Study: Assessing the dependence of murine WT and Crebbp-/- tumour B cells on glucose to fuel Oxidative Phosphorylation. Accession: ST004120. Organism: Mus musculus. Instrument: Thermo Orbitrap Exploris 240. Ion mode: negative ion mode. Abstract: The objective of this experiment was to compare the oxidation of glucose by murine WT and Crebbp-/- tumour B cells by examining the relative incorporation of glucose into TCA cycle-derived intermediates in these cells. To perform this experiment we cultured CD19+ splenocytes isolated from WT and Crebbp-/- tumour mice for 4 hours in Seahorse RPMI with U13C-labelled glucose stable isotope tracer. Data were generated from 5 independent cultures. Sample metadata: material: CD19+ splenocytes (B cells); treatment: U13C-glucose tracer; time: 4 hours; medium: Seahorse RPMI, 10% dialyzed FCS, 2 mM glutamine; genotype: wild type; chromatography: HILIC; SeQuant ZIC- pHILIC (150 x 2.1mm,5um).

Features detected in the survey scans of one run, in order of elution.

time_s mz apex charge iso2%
176 185.013 4.0e4 - -
177 654.238 3.6e4 - -
177 301.072 3.4e4 - -
178 429.191 3.1e4 - -
179 165.058 1.2e5 - -
179 165.021 9.7e4 - -
179 110.976 5.5e4 - -
180 159.066 3.2e5 - -
180 395.090 5.2e4 - -
182 290.029 9.1e4 - -
182 527.133 4.8e4 - -
183 79.957 9.1e4 - -
184 166.050 7.1e4 - -
185 165.058 1.1e5 - -
186 166.057 1.5e5 - -
186 332.065 4.1e4 - -
187 166.024 3.2e4 - -
187 227.992 3.1e4 - -
188 134.047 1.1e5 - -
188 356.029 4.5e4 - -
189 79.958 1.3e5 - -
189 355.061 7.4e4 - -
189 282.995 4.8e4 - -
189 377.043 4.1e4 - -
189 169.052 3.2e4 - -
190 73.030 5.0e5 - -
190 377.106 2.6e5 1 -
190 188.000 1.4e5 - -
190 167.017 4.7e4 - -
190 588.194 4.3e4 - -
190 417.960 4.0e4 - -
190 610.176 3.6e4 - -
191 106.041 3.7e5 - -
191 83.025 1.1e5 - -
191 141.021 4.4e4 - -
191 106.981 3.7e4 - -
191 123.056 3.2e4 - -
192 339.983 9.7e4 - -
196 266.011 3.1e4 - -
197 165.058 1.2e5 - -
198 166.050 6.8e4 - -
198 116.035 3.2e4 - -
199 196.028 4.7e4 - -
200 181.051 1.4e5 - -
201 174.955 3.4e4 - -
203 79.957 8.7e4 - -
203 166.060 4.7e4 - -
205 146.046 3.8e4 - -
206 165.058 1.1e5 - -
206 220.936 6.2e4 - -
206 320.896 3.4e4 - -
207 411.090 5.4e4 - -
207 116.035 3.7e4 - -
208 89.024 4.3e5 1 -
208 92.035 2.6e5 - -
209 124.040 3.3e4 - -
211 154.947 8.4e4 - -
211 199.038 4.2e4 - -
212 225.044 3.6e4 - -
213 237.091 5.9e5 - -
213 166.050 6.7e4 - -
214 232.925 6.3e4 - -
214 471.009 3.4e4 - -
215 343.063 1.3e5 - -
215 414.013 3.3e4 - -
216 156.964 3.9e5 - -
217 79.957 9.0e4 - -
217 158.959 4.3e4 - -
218 164.072 2.0e5 - -
218 338.037 3.2e4 - -
219 166.051 5.8e4 - -
222 243.062 5.3e4 - -
223 306.058 9.0e4 - -
224 311.075 4.0e4 - -
224 254.076 3.6e4 - -
224 287.008 3.1e4 - -
225 444.199 2.2e5 1 -
225 251.032 1.8e5 - -
225 484.164 8.3e4 - -
225 462.120 4.3e4 - -
225 357.938 3.9e4 - -
226 273.076 5.5e5 1 5
226 146.966 2.0e5 - -
226 91.040 1.7e5 - -
226 189.004 3.4e4 - -
226 695.252 3.0e4 - -
227 235.954 2.4e5 - -
227 313.931 1.2e5 - -
227 322.069 7.3e4 - -
227 339.927 7.0e4 - -
227 291.024 4.1e4 - -
227 300.120 3.1e4 - -
230 161.009 4.3e4 - -
231 141.021 3.7e4 - -
231 236.005 3.5e4 - -
235 165.058 1.2e5 1 29
235 135.031 5.1e4 - -
235 116.035 3.9e4 - -
237 152.002 1.4e5 - -
238 126.905 1.9e5 - -
238 105.046 3.0e4 - -
239 437.053 6.9e4 - -
239 515.030 5.0e4 - -
239 619.302 5.0e4 - -
239 238.091 4.8e4 - -
239 107.050 3.4e4 - -
240 299.066 5.9e4 - -
240 681.249 5.5e4 - -
240 152.072 3.2e4 - -
241 259.073 3.7e5 - -
241 426.135 1.6e5 - -
241 166.050 5.8e4 - -
241 708.260 4.5e4 - -
241 238.088 4.3e4 - -
241 299.092 3.7e4 - -
242 497.172 1.5e5 1 -
242 470.161 5.6e4 - -
242 630.130 4.9e4 - -
242 419.042 4.7e4 - -
243 659.267 1.5e5 1 -
243 237.085 7.9e4 - -
243 237.099 5.4e4 - -
243 237.081 4.1e4 - -
243 870.355 3.7e4 - -
243 455.064 3.1e4 - -
244 475.190 1.7e5 1 -
244 489.034 1.2e5 - -
244 165.058 9.9e4 - -
244 239.095 5.8e4 - -
244 427.103 4.1e4 - -
245 237.100 4.1e4 - -
245 260.077 3.9e4 - -
246 415.183 3.7e4 - -
247 133.052 3.1e4 - -
249 73.030 5.0e5 - -
252 140.986 5.6e4 - -
252 371.974 3.2e4 - -
254 302.001 3.2e5 1 8
254 339.123 1.3e5 - -
254 317.079 5.2e4 - -
254 379.978 3.9e4 - -
255 116.035 3.9e4 - -
255 94.982 3.3e4 - -
256 372.971 1.1e5 - -
256 96.985 3.8e4 - -
258 165.058 1.2e5 1 -
258 326.188 4.0e4 - -
258 304.053 3.9e4 - -
259 130.087 2.9e5 1 -
259 166.050 6.4e4 - -
259 267.233 3.0e4 - -
260 106.041 2.0e5 - -
261 293.997 3.3e4 - -
261 79.958 1.0e5 - -
267 165.058 1.1e5 - -
268 248.057 4.2e4 - -
269 149.108 6.3e5 - -
269 624.284 6.9e4 - -
269 453.152 3.1e4 - -
271 202.108 3.8e4 - -
271 348.091 3.4e4 - -
272 270.102 2.4e5 1 -
272 165.058 1.2e5 - -
275 124.991 3.2e5 - -
275 160.098 3.6e4 - -
276 165.058 1.1e5 - -
277 146.046 5.2e4 - -
277 187.072 3.4e4 - -
277 138.988 3.2e4 - -
278 298.957 3.7e4 - -
278 243.160 3.1e4 - -
279 123.056 3.6e4 - -
281 358.880 4.1e4 - -
282 189.040 2.1e5 - -
282 304.053 4.0e4 - -
284 130.087 2.5e5 1 -
284 106.041 1.7e5 - -
284 344.063 3.1e4 - -
284 338.895 3.1e4 - -
287 267.074 1.6e5 1 -
287 469.012 5.8e4 - -
289 272.090 4.8e4 - -
290 471.009 4.2e4 - -
291 73.030 5.0e5 - -
291 176.010 1.1e5 - -
292 569.968 4.4e4 - -
293 499.147 3.3e4 - -
293 440.872 3.1e4 - -
294 298.914 1.0e5 - -
295 79.957 9.5e4 - -
295 350.095 4.0e4 - -
296 148.044 9.0e4 - -
296 322.009 7.8e4 - -
297 222.021 3.1e4 - -
301 392.031 9.0e4 - -
302 411.090 1.1e5 - -
302 681.097 4.7e4 - -
302 390.950 3.2e4 - -
303 412.074 4.0e4 - -
303 409.046 3.9e4 - -
